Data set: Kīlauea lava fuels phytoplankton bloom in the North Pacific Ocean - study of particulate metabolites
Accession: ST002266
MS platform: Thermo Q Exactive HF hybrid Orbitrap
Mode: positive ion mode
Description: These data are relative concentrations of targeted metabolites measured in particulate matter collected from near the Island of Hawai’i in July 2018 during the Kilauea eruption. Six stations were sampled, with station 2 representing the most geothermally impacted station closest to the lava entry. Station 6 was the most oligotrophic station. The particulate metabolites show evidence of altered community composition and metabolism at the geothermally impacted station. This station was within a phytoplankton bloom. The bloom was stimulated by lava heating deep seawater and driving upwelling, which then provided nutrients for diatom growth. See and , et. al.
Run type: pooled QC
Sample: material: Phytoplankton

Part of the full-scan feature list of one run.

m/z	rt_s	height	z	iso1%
164.0669	31	7.0e5	-	-
143.0037	31	5.9e5	-	-
109.0764	31	5.4e5	-	-
136.0618	31	3.8e5	-	-
112.0873	31	3.1e5	-	-
150.1026	31	2.8e5	-	-
151.0979	31	1.8e5	-	-
97.0765	31	1.7e5	-	-
154.0975	31	9.6e4	-	-
213.9830	32	4.5e5	-	-
156.9661	32	4.3e5	-	-
189.9591	32	3.8e5	-	-
146.9614	32	3.2e5	-	-
214.0037	32	1.5e5	-	-
166.9432	32	1.4e5	-	-
178.1227	32	1.4e5	-	-
101.0714	32	1.3e5	-	-
125.0824	32	1.1e5	-	-
236.9387	32	1.0e5	-	-
125.9612	32	1.0e5	-	-
190.9876	32	8.5e4	-	-
174.9766	32	8.2e4	-	-
160.9870	32	5.6e4	-	-
113.9721	32	5.5e4	-	-
282.8566	32	5.3e4	-	-
122.0195	32	6.1e5	-	-
165.9829	32	4.5e5	-	-
176.5538	32	3.2e5	-	-
354.0332	32	1.8e5	-	-
204.9668	32	1.5e5	-	-
190.9670	32	6.8e4	-	-
166.9831	32	5.2e4	-	-
284.8537	32	4.9e4	-	-
150.0142	32	5.3e5	-	-
231.1162	32	2.0e5	-	-
217.9539	32	6.4e4	-	-
139.9822	32	5.8e4	-	-
156.1019	32	3.6e4	-	-
173.0302	32	4.3e5	-	-
182.1360	32	6.5e4	-	-
156.9841	33	2.9e5	-	-
278.0272	33	1.4e5	-	-
259.1475	33	7.3e4	-	-
222.1126	33	7.3e4	-	-
98.9846	33	5.7e4	-	-
123.0555	33	4.2e4	-	-
97.0289	33	3.3e5	-	-
130.0864	33	1.9e5	-	-
195.1210	33	1.2e5	-	-
339.0687	33	9.9e4	-	-
133.9681	33	9.4e4	-	-
200.1466	33	6.2e4	-	-
131.0704	33	4.9e4	-	-
114.0553	33	4.8e4	-	-
168.9607	33	4.6e4	-	-
209.1536	33	3.7e4	-	-
115.0757	33	6.8e5	-	-
122.0195	33	4.8e5	-	-
96.0030	33	4.7e5	1	14
99.0445	33	1.4e5	-	-
139.0754	33	1.0e5	-	-
198.0106	33	8.3e4	-	-
111.5411	33	7.7e4	-	-
188.5635	33	6.8e4	-	-
177.0550	33	5.8e4	-	-
223.0966	33	5.2e4	-	-
128.0708	33	5.1e4	-	-
135.9652	33	4.1e4	-	-
231.0190	33	3.7e4	-	-
208.1333	33	3.5e4	-	-
108.0448	34	4.2e5	-	-
95.0190	34	4.0e5	-	-
97.0653	34	3.5e5	-	-
114.0917	34	3.4e5	-	-
100.1125	34	3.0e5	-	-
119.0899	34	1.3e5	-	-
260.9539	34	1.3e5	-	-
174.9946	34	1.0e5	-	-
102.0554	34	1.0e5	-	-
126.9826	34	8.2e4	-	-
226.0532	34	7.8e4	-	-
109.0652	34	7.7e4	-	-
107.0859	34	6.8e4	-	-
155.1067	34	5.6e4	-	-
98.0605	34	5.5e4	-	-
112.0760	34	5.2e4	-	-
171.1380	34	5.1e4	-	-
169.1223	34	4.5e4	-	-
107.0495	34	3.8e4	-	-
248.0507	34	3.5e4	-	-
148.0186	34	6.8e5	-	-
102.0918	34	5.1e5	-	-
102.0135	34	4.7e5	-	-
94.0656	34	4.2e5	-	-
176.0135	34	4.1e5	-	-
101.0602	34	3.9e5	-	-
113.0600	34	2.8e5	-	-
136.0216	34	2.3e5	-	-
113.0964	34	2.1e5	-	-
210.0584	34	2.1e5	-	-
